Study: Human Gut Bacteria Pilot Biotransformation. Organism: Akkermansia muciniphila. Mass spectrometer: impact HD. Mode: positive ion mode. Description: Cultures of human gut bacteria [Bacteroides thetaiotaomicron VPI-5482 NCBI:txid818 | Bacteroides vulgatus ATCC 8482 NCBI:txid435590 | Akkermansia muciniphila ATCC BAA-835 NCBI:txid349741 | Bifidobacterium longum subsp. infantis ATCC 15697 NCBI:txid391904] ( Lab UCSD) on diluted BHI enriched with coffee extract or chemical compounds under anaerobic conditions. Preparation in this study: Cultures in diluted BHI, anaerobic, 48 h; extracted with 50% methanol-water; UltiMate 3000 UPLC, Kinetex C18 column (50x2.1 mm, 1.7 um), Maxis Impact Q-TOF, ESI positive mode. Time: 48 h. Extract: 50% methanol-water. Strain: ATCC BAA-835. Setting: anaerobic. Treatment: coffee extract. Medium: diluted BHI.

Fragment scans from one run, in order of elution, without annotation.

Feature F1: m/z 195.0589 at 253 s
  [72.881]=8
  [83.010]=7
  [108.914]=7
  [110.028]=26
  [132.918]=35
  [138.029]=100
  [139.033]=16
  [150.933]=29
  [152.893]=7
  [195.059]=36

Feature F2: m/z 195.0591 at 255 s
  [72.884]=11
  [90.899]=12
  [110.028]=20
  [123.001]=20
  [132.920]=32
  [138.028]=100
  [139.035]=10
  [150.933]=35
  [168.944]=8
  [195.058]=23

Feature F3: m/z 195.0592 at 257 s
  [90.898]=7
  [110.029]=22
  [111.940]=6
  [119.043]=7
  [123.000]=8
  [132.919]=32
  [138.028]=100
  [139.031]=7
  [150.931]=23
  [195.059]=29

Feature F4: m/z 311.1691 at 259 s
  [98.929]=4
  [108.984]=3
  [111.001]=16
  [112.006]=3
  [153.019]=27
  [181.091]=7
  [191.077]=17
  [209.090]=100
  [210.094]=15
  [237.088]=20

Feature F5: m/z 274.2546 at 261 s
  [88.026]=7
  [98.928]=10
  [102.045]=7
  [107.045]=3
  [107.925]=4
  [116.943]=5
  [230.224]=3
  [235.150]=3
  [256.241]=23
  [274.254]=100

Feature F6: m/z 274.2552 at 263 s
  [88.029]=7
  [98.929]=7
  [102.045]=6
  [106.042]=12
  [116.944]=7
  [134.956]=4
  [155.053]=5
  [230.224]=9
  [256.240]=14
  [274.255]=100

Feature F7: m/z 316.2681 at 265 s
  [95.038]=12
  [97.055]=13
  [104.989]=28
  [105.024]=13
  [109.058]=12
  [147.079]=13
  [149.023]=100
  [194.973]=12
  [256.245]=13
  [292.968]=16

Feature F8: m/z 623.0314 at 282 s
  [393.960]=14
  [413.969]=11
  [415.962]=10
  [455.980]=13
  [475.986]=19
  [477.983]=27
  [540.003]=82
  [541.003]=8
  [558.014]=29
  [623.031]=100

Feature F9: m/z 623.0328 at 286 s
  [331.939]=9
  [393.960]=17
  [415.962]=11
  [455.978]=15
  [475.985]=18
  [477.984]=30
  [540.003]=84
  [541.004]=10
  [558.016]=29
  [623.033]=100

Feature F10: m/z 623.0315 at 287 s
  [393.961]=22
  [413.967]=13
  [415.966]=13
  [455.979]=16
  [475.989]=20
  [477.983]=33
  [540.003]=97
  [541.011]=10
  [558.014]=31
  [623.032]=100

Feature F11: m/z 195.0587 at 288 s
  [90.897]=9
  [98.925]=5
  [100.897]=5
  [110.026]=29
  [132.920]=9
  [138.028]=100
  [139.023]=5
  [142.914]=9
  [150.933]=22
  [195.059]=15

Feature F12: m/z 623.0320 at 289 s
  [393.960]=15
  [413.968]=10
  [415.965]=8
  [455.981]=19
  [475.987]=23
  [477.983]=34
  [540.002]=84
  [541.006]=9
  [558.015]=34
  [623.032]=100

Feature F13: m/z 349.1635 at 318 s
  [64.921]=5
  [104.947]=100
  [186.965]=24
  [347.246]=5

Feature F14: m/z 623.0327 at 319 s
  [331.939]=10
  [393.959]=16
  [413.966]=12
  [415.963]=16
  [455.981]=17
  [475.988]=19
  [477.985]=31
  [540.002]=90
  [558.016]=40
  [623.031]=100

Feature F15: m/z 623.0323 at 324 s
  [331.937]=9
  [393.962]=10
  [413.969]=10
  [415.962]=9
  [455.981]=15
  [475.988]=17
  [477.981]=28
  [540.004]=67
  [558.014]=28
  [623.033]=100

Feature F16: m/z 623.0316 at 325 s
  [331.939]=10
  [393.960]=18
  [413.967]=12
  [415.963]=11
  [455.981]=15
  [475.988]=18
  [477.982]=34
  [540.002]=84
  [558.013]=30
  [623.032]=100

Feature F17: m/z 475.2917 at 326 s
  [128.914]=4
  [166.979]=4
  [228.962]=5
  [251.025]=100
  [252.025]=10
  [307.093]=84
  [308.094]=15
  [363.160]=86
  [364.165]=20
  [473.339]=4

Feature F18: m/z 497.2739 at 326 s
  [104.948]=8
  [107.925]=4
  [175.003]=4
  [347.166]=5
  [441.209]=26
  [442.216]=6
  [497.276]=100

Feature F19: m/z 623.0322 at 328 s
  [331.939]=7
  [393.959]=12
  [413.967]=7
  [415.968]=11
  [455.979]=12
  [475.988]=12
  [477.984]=30
  [540.003]=66
  [558.015]=23
  [623.032]=100

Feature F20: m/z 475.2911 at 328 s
  [147.079]=4
  [228.964]=4
  [251.025]=100
  [252.028]=12
  [307.093]=93
  [308.097]=25
  [363.161]=88
  [364.164]=25
  [419.225]=10
  [473.335]=10

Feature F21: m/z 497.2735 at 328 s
  [104.949]=7
  [128.911]=3
  [172.952]=3
  [337.092]=3
  [441.208]=25
  [442.213]=7
  [459.224]=3
  [497.275]=100

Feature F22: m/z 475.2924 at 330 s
  [228.961]=6
  [251.025]=95
  [252.029]=13
  [269.039]=4
  [307.092]=100
  [308.096]=19
  [363.161]=91
  [364.165]=19
  [365.161]=5
  [419.229]=7

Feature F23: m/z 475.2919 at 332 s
  [128.912]=3
  [251.025]=100
  [252.027]=11
  [307.093]=93
  [308.096]=18
  [325.106]=3
  [363.160]=91
  [364.163]=16
  [419.221]=3
  [473.335]=4

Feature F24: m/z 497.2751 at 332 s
  [104.948]=5
  [160.983]=2
  [166.972]=2
  [186.966]=2
  [337.085]=3
  [441.209]=17
  [442.216]=6
  [497.276]=100

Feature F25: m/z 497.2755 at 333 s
  [104.947]=3
  [186.966]=2
  [235.029]=1
  [309.100]=1
  [364.168]=1
  [385.144]=2
  [441.210]=29
  [442.217]=6
  [443.210]=1
  [497.275]=100

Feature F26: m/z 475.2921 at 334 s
  [251.025]=85
  [252.029]=10
  [307.093]=100
  [308.097]=19
  [309.097]=3
  [363.161]=94
  [364.164]=21
  [365.161]=3
  [419.226]=8

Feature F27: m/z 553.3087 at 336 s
  [228.958]=7
  [251.023]=16
  [307.092]=42
  [308.099]=7
  [363.160]=100
  [364.163]=23
  [419.226]=25
  [420.231]=8
  [475.292]=7
  [550.623]=6

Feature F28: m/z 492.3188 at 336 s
  [104.947]=9
  [128.914]=8
  [186.965]=9
  [251.025]=25
  [307.093]=52
  [308.097]=9
  [363.160]=100
  [364.164]=21
  [419.229]=15
  [441.209]=10

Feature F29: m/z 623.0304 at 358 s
  [331.939]=12
  [393.957]=14
  [413.969]=13
  [415.964]=11
  [455.983]=16
  [475.989]=15
  [477.983]=34
  [540.003]=86
  [558.013]=29
  [623.031]=100

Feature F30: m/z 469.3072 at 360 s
  [176.033]=6
  [182.866]=5
  [184.859]=26
  [186.968]=7
  [242.824]=8
  [469.311]=100
